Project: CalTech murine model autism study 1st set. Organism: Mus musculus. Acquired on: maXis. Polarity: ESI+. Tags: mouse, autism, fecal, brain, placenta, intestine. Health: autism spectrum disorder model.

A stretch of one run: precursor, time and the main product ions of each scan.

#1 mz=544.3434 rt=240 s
mz = 86.0949; 103.0484; 170.8543; 184.0725; 189.0874; 191.9362; 248.9180; 282.1470; 302.9378; 307.0730; 332.9229; 340.2498; 370.1999; 395.4378; 424.0524; 426.9629; 451.4902; 474.8933; 486.4492; 498.4958; 499.0007; 505.9796; 507.4987; 508.0684; 509.9967; 519.5020; 535.2263; 544.3452
I(rel) = 0.07; 0.08; 0.11; 1.00; 0.07; 0.08; 0.08; 0.09; 0.08; 0.10; 0.11; 0.08; 0.08; 0.08; 0.08; 0.08; 0.09; 0.08; 0.10; 0.09; 0.15; 0.09; 0.18; 0.08; 0.09; 0.12; 0.11; 0.42

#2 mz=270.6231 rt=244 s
mz = 111.0809; 113.9949; 123.0771; 131.0704; 132.9832; 149.9901; 154.9400; 172.9551; 189.9812; 191.0355; 207.0520; 208.0445; 210.9629; 217.0746; 228.9751; 234.0323; 236.2834; 245.9562; 247.9169; 253.1212; 267.9796
I(rel) = 0.32; 0.25; 0.54; 0.51; 0.39; 0.44; 0.28; 1.00; 0.42; 0.42; 0.35; 0.46; 0.30; 0.39; 0.19; 0.54; 0.21; 0.42; 0.35; 0.60; 0.60

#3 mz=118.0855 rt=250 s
mz = 116.9711; 117.0688; 117.9311; 117.9551; 118.0865; 118.1229
I(rel) = 0.17; 0.19; 0.23; 0.18; 1.00; 0.06

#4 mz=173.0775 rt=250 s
mz = 90.9018; 125.9648; 131.9288; 131.9508; 131.9732; 146.9727; 148.9442; 149.9405; 166.9980; 173.0791
I(rel) = 0.07; 0.11; 0.07; 0.12; 0.06; 0.06; 0.04; 0.06; 0.09; 1.00

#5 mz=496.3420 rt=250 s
mz = 125.0005; 184.0725; 185.0758; 313.2770; 496.3418
I(rel) = 0.09; 1.00; 0.07; 0.04; 0.54

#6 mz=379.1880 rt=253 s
mz = 134.9657; 184.0693; 187.0735; 205.1910; 210.9039; 224.1438; 229.0974; 298.0187; 298.8524; 313.2767; 314.0114; 316.1853; 316.9695; 319.0964; 319.1404; 336.9103; 341.1519; 379.1841
I(rel) = 0.09; 0.21; 0.08; 0.11; 0.07; 0.10; 0.10; 0.09; 0.10; 0.13; 0.10; 0.09; 0.12; 0.14; 0.11; 0.08; 0.13; 1.00

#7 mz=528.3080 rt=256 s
mz = 81.0697; 114.9490; 119.0876; 142.0249; 156.0644; 198.0552; 204.0846; 205.0617; 212.0726; 212.8956; 310.1547; 314.2441; 315.1919; 317.2087; 330.9384; 338.9632; 387.2940; 388.2913; 391.0158; 391.0454; 441.1830; 484.9375; 495.2795; 508.4126; 510.3062; 510.8211; 511.2949; 528.3128
I(rel) = 0.09; 0.12; 0.13; 0.18; 0.11; 0.09; 0.13; 0.09; 0.09; 0.09; 0.10; 0.09; 0.09; 0.12; 0.11; 0.11; 0.36; 0.21; 0.10; 0.12; 0.09; 0.13; 0.11; 0.11; 0.25; 0.10; 0.11; 1.00

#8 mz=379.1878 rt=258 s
mz = 115.0515; 130.9762; 194.0116; 204.9489; 207.0836; 216.1259; 228.9767; 246.9162; 258.8430; 269.9044; 293.1161; 308.8755; 315.8904; 318.8410; 331.2206; 336.3982; 336.9459; 337.2030; 338.8297; 342.0694; 351.0539; 377.2347; 379.1870
I(rel) = 0.10; 0.18; 0.14; 0.14; 0.14; 0.13; 0.06; 0.11; 0.16; 0.09; 0.13; 0.07; 0.09; 0.17; 0.10; 0.13; 0.11; 0.09; 0.11; 0.11; 0.14; 0.10; 1.00

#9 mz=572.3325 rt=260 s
mz = 104.1031; 130.0483; 136.9328; 147.1174; 162.9439; 171.1179; 184.0736; 239.9545; 294.2301; 313.2315; 313.2721; 322.2568; 323.2596; 335.0695; 340.2637; 343.0886; 387.2918; 425.2840; 426.2884; 459.2515; 478.2663; 492.2607; 492.4625; 518.3177; 555.2876; 570.2636; 570.3567; 572.3349
I(rel) = 0.19; 0.09; 0.10; 0.08; 0.14; 0.07; 0.24; 0.07; 0.10; 0.12; 0.21; 0.74; 0.10; 0.13; 0.08; 0.08; 0.10; 0.70; 0.07; 0.24; 0.12; 0.11; 0.07; 0.11; 0.28; 0.21; 0.17; 1.00

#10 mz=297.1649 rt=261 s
mz = 81.0693; 87.0429; 95.0842; 112.9942; 130.9993; 144.9766; 165.0340; 168.0740; 173.9580; 177.0318; 179.1586; 199.9393; 239.2395; 240.0175; 240.0995; 252.9509; 253.1273; 255.9997; 256.0331; 272.0296; 274.0139; 275.7852; 277.1563; 285.1374; 285.9748; 293.1529; 294.1465; 295.1455
I(rel) = 0.43; 0.32; 0.50; 0.30; 0.27; 0.31; 0.30; 0.27; 0.30; 0.29; 0.30; 0.26; 0.44; 0.35; 0.62; 0.79; 0.32; 0.98; 0.33; 0.26; 0.90; 0.28; 1.00; 0.45; 0.31; 0.35; 0.54; 0.27

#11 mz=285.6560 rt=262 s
mz = 124.9962; 167.0472; 180.9579; 184.0731; 189.0260; 210.9526; 228.9777; 258.0172; 267.1955; 267.8767; 277.0883; 277.1523
I(rel) = 0.27; 0.43; 0.12; 1.00; 0.15; 0.14; 0.20; 0.19; 0.32; 0.28; 0.39; 0.95

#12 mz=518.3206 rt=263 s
mz = 86.0946; 104.1062; 105.1077; 146.9827; 163.0168; 212.0479; 216.9795; 272.9967; 313.2675; 314.2748; 334.9579; 335.2592; 362.0131; 415.0506; 415.2238; 459.1277; 459.1612; 459.2486; 460.2520; 478.3273; 479.3250; 485.7778; 496.3488; 515.3153; 515.8195; 516.3224; 516.8146; 518.3228
I(rel) = 0.04; 0.26; 0.02; 0.13; 0.03; 0.02; 0.02; 0.02; 0.08; 0.02; 0.04; 0.02; 0.02; 0.02; 0.03; 0.03; 0.02; 0.55; 0.17; 0.04; 0.02; 0.03; 0.03; 0.17; 0.18; 0.06; 0.03; 1.00

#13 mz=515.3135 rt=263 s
mz = 86.0985; 104.1080; 105.1162; 146.9786; 150.0351; 151.1359; 153.1508; 175.9398; 184.0757; 199.0945; 228.9775; 258.0428; 273.0262; 313.2688; 405.1007; 419.2786; 456.2279; 459.2465; 460.2542; 464.3615; 467.1985; 478.3276; 486.2280; 486.2648; 495.7044; 496.2704; 502.4873; 515.3160
I(rel) = 0.10; 0.63; 0.07; 0.05; 0.04; 0.05; 0.06; 0.06; 0.11; 0.04; 0.06; 0.06; 0.04; 0.12; 0.05; 0.04; 0.04; 1.00; 0.07; 0.06; 0.06; 0.11; 0.05; 0.04; 0.04; 0.04; 0.05; 0.37

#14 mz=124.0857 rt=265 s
mz = 96.0462; 124.0856
I(rel) = 0.20; 1.00

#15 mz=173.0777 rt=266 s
mz = 90.9479; 115.0455; 125.9643; 131.0877; 149.9521; 151.9330; 153.9576; 154.9609; 155.9725; 169.9409; 173.0789
I(rel) = 0.06; 0.07; 0.15; 0.05; 0.05; 0.10; 0.04; 0.04; 0.13; 0.03; 1.00

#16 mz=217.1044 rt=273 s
mz = 142.9558; 151.9399; 158.0141; 171.0306; 175.8984; 192.9673; 217.1060
I(rel) = 0.10; 0.14; 0.09; 0.07; 0.06; 0.14; 1.00

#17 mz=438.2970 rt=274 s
mz = 155.0105; 193.0995; 195.8735; 198.0349; 226.9085; 240.1033; 240.2720; 266.2846; 267.2851; 268.3057; 284.2953; 285.3004; 293.1645; 298.0065; 348.0605; 360.1403; 364.2616; 364.3009; 378.9144; 384.0747; 390.8512; 395.2526; 399.0783; 420.2448; 420.2881; 421.2984; 421.8167; 438.2988
I(rel) = 0.07; 0.02; 0.02; 0.02; 0.02; 0.03; 0.02; 0.47; 0.09; 0.02; 0.14; 0.04; 0.02; 0.02; 0.02; 0.03; 0.04; 0.02; 0.02; 0.02; 0.02; 0.03; 0.02; 0.02; 0.04; 0.04; 0.03; 1.00

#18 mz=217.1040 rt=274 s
mz = 131.9760; 135.9186; 148.9799; 151.9346; 153.0869; 169.0725; 173.9956; 174.9008; 176.9511; 191.0130; 191.9704; 192.9790; 193.0773; 212.9842; 217.1055
I(rel) = 0.05; 0.05; 0.06; 0.08; 0.03; 0.04; 0.11; 0.05; 0.04; 0.06; 0.05; 0.04; 0.09; 0.04; 1.00

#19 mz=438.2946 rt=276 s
mz = 80.0501; 131.0864; 142.0204; 203.0806; 251.1611; 266.2831; 267.2827; 284.2934; 289.8288; 291.1685; 308.9471; 312.8187; 325.4013; 327.9901; 336.1322; 338.1183; 339.1616; 356.8358; 372.6537; 392.8159; 400.8365; 419.9883; 420.2915; 421.9023; 426.7517; 431.0388; 435.8806; 438.2940
I(rel) = 0.12; 0.06; 0.06; 0.07; 0.06; 0.28; 0.15; 0.10; 0.07; 0.10; 0.06; 0.05; 0.07; 0.05; 0.05; 0.05; 0.05; 0.07; 0.07; 0.05; 0.07; 0.07; 0.13; 0.08; 0.06; 0.05; 0.05; 1.00

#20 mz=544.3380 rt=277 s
mz = 86.0978; 104.0882; 104.1059; 105.1095; 137.1344; 146.9818; 164.9912; 184.0708; 185.0669; 205.0072; 339.2896; 340.2950; 404.3338; 412.9121; 441.2869; 485.2657; 486.2627; 498.4850; 499.7192; 507.5098; 519.5279; 526.5067; 533.6793; 541.3302; 541.8231; 542.3513; 542.8033; 544.3386
I(rel) = 0.06; 0.05; 0.37; 0.08; 0.03; 0.11; 0.04; 0.10; 0.04; 0.03; 0.07; 0.04; 0.04; 0.03; 0.04; 0.82; 0.20; 0.07; 0.04; 0.04; 0.04; 0.03; 0.03; 0.10; 0.08; 0.05; 0.04; 1.00

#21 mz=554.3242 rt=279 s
mz = 121.9551; 132.0927; 133.9740; 135.1167; 142.0328; 184.0682; 186.0235; 219.0969; 220.9419; 241.2015; 290.0738; 337.8067; 371.1037; 399.0413; 413.2999; 414.3126; 456.0905; 477.9528; 481.0176; 484.9335; 492.2700; 527.9922; 529.1619; 536.3102; 536.9554; 536.9982; 551.5096; 554.3271
I(rel) = 0.08; 0.07; 0.10; 0.09; 0.07; 0.09; 0.11; 0.08; 0.07; 0.08; 0.07; 0.08; 0.11; 0.08; 0.27; 0.11; 0.08; 0.10; 0.07; 0.07; 0.09; 0.11; 0.09; 0.09; 0.09; 0.12; 0.11; 1.00

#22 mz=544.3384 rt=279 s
mz = 78.0173; 104.1052; 105.1152; 144.0060; 184.0719; 199.1048; 201.0055; 207.9984; 279.8790; 286.8156; 322.3011; 331.1840; 339.2846; 344.7266; 347.1663; 350.8998; 428.7003; 437.1932; 442.8798; 460.0297; 460.2354; 485.2641; 486.2748; 488.4855; 498.4894; 510.0068; 510.9960; 544.3411
I(rel) = 0.10; 0.38; 0.09; 0.13; 0.16; 0.18; 0.09; 0.16; 0.11; 0.09; 0.12; 0.09; 0.09; 0.09; 0.11; 0.09; 0.09; 0.11; 0.12; 0.11; 0.12; 0.52; 0.11; 0.09; 0.31; 0.22; 0.10; 1.00

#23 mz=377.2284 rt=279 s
mz = 132.0075; 159.0109; 166.0600; 184.0755; 221.0879; 263.9613; 265.0345; 290.0240; 305.8150; 322.9112; 335.0251; 338.0119; 338.8853; 339.1906; 354.3661; 355.2493; 370.1401; 370.9380; 375.1848; 377.2289
I(rel) = 0.09; 0.07; 0.06; 0.35; 0.08; 0.06; 0.06; 0.08; 0.06; 0.08; 0.05; 0.07; 0.09; 0.05; 0.10; 0.07; 0.15; 0.07; 0.07; 1.00

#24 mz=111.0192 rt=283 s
mz = 77.9974; 87.0036; 88.0033; 89.0020; 93.8687; 96.0092; 97.0103; 98.0049; 98.9612; 99.0118; 99.0882; 100.0165; 105.0165; 106.0131
I(rel) = 0.20; 1.00; 0.60; 0.19; 0.13; 0.48; 0.56; 0.12; 0.16; 0.42; 0.43; 0.40; 0.34; 0.71

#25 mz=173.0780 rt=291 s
mz = 113.9377; 131.9294; 131.9735; 149.9437; 154.0805; 155.9728; 160.9527; 173.0759
I(rel) = 0.10; 0.11; 0.15; 0.08; 0.05; 0.18; 0.13; 1.00

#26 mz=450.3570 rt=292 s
mz = 82.9402; 83.0760; 85.0288; 109.0992; 119.0859; 123.1166; 211.0909; 223.0261; 227.8937; 234.1397; 253.0682; 292.8505; 292.8712; 300.8324; 302.9661; 306.9873; 318.9265; 335.9001; 356.9621; 374.1693; 374.9352; 380.9332; 404.8368; 405.1227; 412.9500; 415.3379; 443.1453; 450.3524
I(rel) = 0.09; 0.09; 0.24; 0.11; 0.18; 0.10; 0.08; 0.08; 0.11; 0.09; 0.09; 0.12; 0.10; 0.07; 0.08; 0.10; 0.11; 0.12; 0.10; 0.07; 0.09; 0.07; 0.07; 0.15; 0.08; 0.07; 0.09; 1.00

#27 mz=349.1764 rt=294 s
mz = 91.0555; 95.0811; 136.0540; 153.0704; 178.0792; 185.0767; 186.1171; 212.9503; 227.9993; 239.0412; 242.9069; 268.9359; 296.9926; 305.9689; 308.1412; 308.2630; 319.2014; 330.9101; 331.3543; 333.1073; 333.7429; 333.9721; 334.2159; 347.1758; 347.2237; 349.1775
I(rel) = 0.08; 0.06; 0.10; 0.11; 0.08; 0.03; 0.06; 0.07; 0.08; 0.09; 0.04; 0.08; 0.09; 0.05; 0.04; 0.05; 0.03; 0.09; 0.03; 0.09; 0.03; 0.03; 0.06; 0.04; 0.06; 1.00

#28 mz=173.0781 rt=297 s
mz = 84.0810; 114.0555; 131.9698; 133.9301; 142.0785; 142.9620; 150.0147; 154.9701; 167.9735; 173.0764
I(rel) = 0.08; 0.09; 0.09; 0.05; 0.08; 0.06; 0.09; 0.08; 0.06; 1.00

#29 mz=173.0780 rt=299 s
mz = 125.9577; 137.9592; 147.0392; 149.9400; 155.9697; 170.9804; 173.0777
I(rel) = 0.12; 0.05; 0.14; 0.17; 0.12; 0.10; 1.00

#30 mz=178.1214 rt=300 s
mz = 85.9451; 107.0480; 116.9871; 119.0224; 119.0445; 136.8813; 149.0137; 158.9817; 170.0253; 178.1236
I(rel) = 0.12; 0.11; 0.10; 0.19; 0.12; 0.15; 0.08; 0.05; 0.14; 1.00
